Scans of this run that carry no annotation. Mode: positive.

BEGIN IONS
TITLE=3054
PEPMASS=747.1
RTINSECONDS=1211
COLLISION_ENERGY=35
586.1 100
635.4 88
648.9 69
710.6 45
728.9 61
END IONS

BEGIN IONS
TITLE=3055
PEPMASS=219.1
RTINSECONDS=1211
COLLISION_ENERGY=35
71.9 33
119.9 14
173.0 3
191.0 16
201.0 100
201.9 1
END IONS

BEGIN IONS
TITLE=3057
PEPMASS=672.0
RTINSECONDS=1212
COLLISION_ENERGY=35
314.2 72
491.0 76
538.0 75
540.2 49
567.0 44
574.3 100
591.1 56
607.4 53
611.1 61
634.9 28
END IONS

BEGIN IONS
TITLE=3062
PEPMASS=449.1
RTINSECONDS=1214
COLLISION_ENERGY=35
128.9 1
182.0 4
182.9 3
186.0 5
204.0 26
268.0 100
317.1 4
318.1 2
386.2 1
414.3 3
419.3 1
430.9 4
END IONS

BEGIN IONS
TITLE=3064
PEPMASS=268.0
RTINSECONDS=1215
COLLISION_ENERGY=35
136.0 4
185.9 5
203.9 100
212.0 1
249.3 1
250.1 5
END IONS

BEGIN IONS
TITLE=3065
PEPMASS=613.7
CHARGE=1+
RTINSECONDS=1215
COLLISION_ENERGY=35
201.1 91
240.0 28
257.6 42
280.2 30
312.2 17
325.3 13
329.2 42
347.0 31
369.4 19
440.3 47
467.0 22
516.2 63
517.0 56
525.5 24
526.6 20
551.2 42
555.6 22
585.4 38
591.9 100
END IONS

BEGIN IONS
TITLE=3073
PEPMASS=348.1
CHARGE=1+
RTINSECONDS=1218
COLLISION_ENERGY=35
119.0 6
135.9 100
148.0 1
201.0 3
330.2 2
END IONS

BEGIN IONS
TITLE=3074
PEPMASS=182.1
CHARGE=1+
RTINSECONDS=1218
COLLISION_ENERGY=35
135.9 25
164.9 100
END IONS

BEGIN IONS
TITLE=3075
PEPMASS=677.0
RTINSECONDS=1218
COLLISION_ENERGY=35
260.2 13
270.3 7
282.1 17
288.3 100
323.9 5
330.3 4
382.0 20
388.1 21
400.4 21
408.3 7
433.0 12
458.3 35
464.1 11
473.3 16
484.1 8
485.5 6
492.3 8
530.4 5
541.9 14
571.6 5
585.6 17
597.2 9
612.6 5
631.1 7
640.9 31
643.1 14
658.4 27
659.2 11
659.9 10
END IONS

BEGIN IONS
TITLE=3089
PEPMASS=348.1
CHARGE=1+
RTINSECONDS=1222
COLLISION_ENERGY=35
118.9 6
135.9 100
329.3 2
330.1 2
END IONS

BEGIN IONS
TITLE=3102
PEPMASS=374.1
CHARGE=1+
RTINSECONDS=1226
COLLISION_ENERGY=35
135.9 5
146.9 2
164.9 11
181.9 100
356.1 3
367.5 1
END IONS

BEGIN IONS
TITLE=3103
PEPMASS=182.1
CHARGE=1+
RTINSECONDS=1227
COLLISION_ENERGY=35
135.9 26
164.9 100
END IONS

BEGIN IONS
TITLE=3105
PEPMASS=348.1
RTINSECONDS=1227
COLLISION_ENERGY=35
118.9 5
135.9 100
148.0 1
201.1 1
214.0 1
215.1 3
329.9 5
341.9 1
END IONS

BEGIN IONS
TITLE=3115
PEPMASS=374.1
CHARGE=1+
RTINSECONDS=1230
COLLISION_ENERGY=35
119.0 1
135.9 5
147.0 1
165.0 13
182.0 100
356.1 2
END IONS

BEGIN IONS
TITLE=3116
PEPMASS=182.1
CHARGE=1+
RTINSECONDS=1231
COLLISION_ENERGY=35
136.0 25
164.9 100
END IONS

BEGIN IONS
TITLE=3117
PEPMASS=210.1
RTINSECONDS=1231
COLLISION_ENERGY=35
174.9 6
192.8 100
END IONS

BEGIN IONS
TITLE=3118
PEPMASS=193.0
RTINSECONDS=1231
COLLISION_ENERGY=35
136.9 2
146.9 6
148.0 3
164.9 3
174.8 100
176.1 3
END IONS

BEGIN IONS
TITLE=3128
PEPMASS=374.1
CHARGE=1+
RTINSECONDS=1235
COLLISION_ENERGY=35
136.0 6
147.0 2
164.9 13
182.0 100
356.2 1
END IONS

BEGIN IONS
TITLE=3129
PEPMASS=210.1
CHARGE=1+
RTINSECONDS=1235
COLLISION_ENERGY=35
174.9 5
192.8 100
END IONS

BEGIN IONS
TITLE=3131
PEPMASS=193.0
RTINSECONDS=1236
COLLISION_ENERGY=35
109.9 1
136.9 2
146.9 6
148.0 3
148.9 1
151.0 1
165.0 5
174.8 100
175.5 2
176.1 5
END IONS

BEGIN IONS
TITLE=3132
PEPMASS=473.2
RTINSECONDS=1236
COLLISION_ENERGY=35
153.8 1
182.1 4
213.2 1
237.9 11
247.1 1
255.1 1
256.0 9
274.0 100
275.1 2
291.8 10
296.1 2
341.2 2
344.0 2
418.9 1
427.4 3
451.7 5
455.3 3
463.6 1
464.7 2
END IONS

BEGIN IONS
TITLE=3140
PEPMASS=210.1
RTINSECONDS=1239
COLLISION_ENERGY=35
174.9 6
192.8 100
END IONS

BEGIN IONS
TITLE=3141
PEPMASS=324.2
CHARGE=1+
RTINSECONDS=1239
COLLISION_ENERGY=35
162.0 2
212.1 3
268.1 100
END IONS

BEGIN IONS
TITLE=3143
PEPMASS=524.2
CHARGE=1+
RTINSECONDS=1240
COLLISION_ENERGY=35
164.9 16
182.0 100
246.2 2
296.1 1
332.2 2
344.4 3
374.2 1
392.2 6
404.3 1
410.4 1
425.7 1
440.2 1
443.7 2
459.3 1
471.5 1
478.1 2
489.0 2
506.3 3
END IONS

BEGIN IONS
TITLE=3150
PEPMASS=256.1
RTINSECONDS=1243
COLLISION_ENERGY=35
85.9 2
96.9 14
98.8 12
111.0 2
113.9 25
124.0 2
125.9 2
143.0 2
154.9 100
186.1 1
209.9 4
212.0 4
228.1 2
238.1 2
END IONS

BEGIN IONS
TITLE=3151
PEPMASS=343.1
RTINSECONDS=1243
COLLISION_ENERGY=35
115.9 1
135.9 1
161.9 15
164.9 5
182.0 100
326.0 2
331.5 1
337.2 2
END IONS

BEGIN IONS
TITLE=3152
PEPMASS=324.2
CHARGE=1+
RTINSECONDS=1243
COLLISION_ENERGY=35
161.9 2
212.0 4
268.1 100
318.0 1
END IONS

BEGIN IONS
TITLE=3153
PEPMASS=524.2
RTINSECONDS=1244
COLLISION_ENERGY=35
164.9 24
182.0 100
286.1 1
289.1 2
334.0 2
361.7 6
363.1 1
364.1 1
392.2 9
394.0 4
394.9 4
404.2 2
414.2 1
426.1 3
455.7 1
460.5 2
489.2 2
506.3 4
515.3 1
END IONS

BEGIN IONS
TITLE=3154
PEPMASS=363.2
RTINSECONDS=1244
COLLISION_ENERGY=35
122.9 2
135.9 2
147.2 1
148.0 2
165.0 12
182.0 100
183.0 3
223.1 1
233.8 3
272.9 5
298.3 1
299.1 1
317.2 4
344.9 12
347.6 2
351.5 5
352.1 1
356.9 4
END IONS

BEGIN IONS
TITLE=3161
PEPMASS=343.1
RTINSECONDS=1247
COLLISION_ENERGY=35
136.0 1
162.0 13
165.0 6
181.9 100
325.1 2
326.1 2
337.3 3
END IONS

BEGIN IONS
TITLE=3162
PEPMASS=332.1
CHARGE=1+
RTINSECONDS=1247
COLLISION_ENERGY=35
107.9 2
135.9 2
152.0 7
170.0 9
314.2 100
END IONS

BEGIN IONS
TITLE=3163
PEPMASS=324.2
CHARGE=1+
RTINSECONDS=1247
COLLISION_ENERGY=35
161.9 2
212.0 4
268.1 100
318.0 1
END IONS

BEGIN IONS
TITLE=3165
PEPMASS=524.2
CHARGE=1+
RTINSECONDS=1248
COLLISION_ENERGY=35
165.0 15
182.0 100
297.3 1
361.1 1
362.1 2
364.2 4
392.2 8
394.1 3
394.7 2
426.2 2
434.1 2
492.1 1
506.1 4
END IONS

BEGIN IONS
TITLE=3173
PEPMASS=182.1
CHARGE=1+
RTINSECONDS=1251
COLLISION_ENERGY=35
135.9 24
164.9 100
END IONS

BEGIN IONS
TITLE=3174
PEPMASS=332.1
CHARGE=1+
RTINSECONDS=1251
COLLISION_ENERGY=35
107.9 3
135.9 2
151.9 8
170.0 9
314.1 100
END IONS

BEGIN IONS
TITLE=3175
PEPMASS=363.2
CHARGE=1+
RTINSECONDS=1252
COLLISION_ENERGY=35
135.8 3
146.9 2
164.8 11
182.0 100
182.9 2
187.2 2
198.8 2
200.1 1
201.0 3
223.0 4
233.9 2
261.1 1
272.9 3
274.0 1
287.1 2
314.9 2
316.2 2
317.0 2
330.9 1
344.9 10
346.0 2
357.1 2
END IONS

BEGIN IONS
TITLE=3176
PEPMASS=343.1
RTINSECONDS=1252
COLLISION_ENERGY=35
116.0 1
136.0 2
144.0 2
161.4 1
162.0 18
165.0 7
182.0 100
297.0 3
325.1 5
326.2 2
332.2 3
337.3 5
END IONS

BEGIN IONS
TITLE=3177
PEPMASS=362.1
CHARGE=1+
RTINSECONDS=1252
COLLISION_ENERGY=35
130.0 4
136.1 7
148.0 36
165.0 10
181.9 84
187.0 4
200.0 100
205.0 2
215.1 45
219.1 4
227.0 2
234.7 3
256.0 4
258.7 5
262.8 3
263.7 4
268.0 2
283.9 2
285.3 3
287.1 3
290.1 2
295.8 2
297.0 2
298.1 26
300.1 3
301.1 3
302.0 6
312.3 2
315.3 4
316.1 35
321.0 5
341.0 7
341.7 6
344.1 42
351.5 5
356.0 15
END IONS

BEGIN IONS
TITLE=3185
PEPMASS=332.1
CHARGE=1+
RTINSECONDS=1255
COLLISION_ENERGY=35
108.0 2
135.9 2
152.0 7
170.1 8
314.2 100
END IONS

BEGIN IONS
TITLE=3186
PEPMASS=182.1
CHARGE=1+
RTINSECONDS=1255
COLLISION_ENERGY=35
136.0 25
164.9 100
END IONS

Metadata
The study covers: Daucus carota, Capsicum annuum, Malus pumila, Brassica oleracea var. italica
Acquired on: LTQ-FT (Thermo Fisher Scientific)
Sample: tissue: shoot; organism: Brassica rapa var. pekinensis; isolate: KDRI2022_SE62_KP005
Title: LC-MS analysis of 15 vegetables and fruits
Accession: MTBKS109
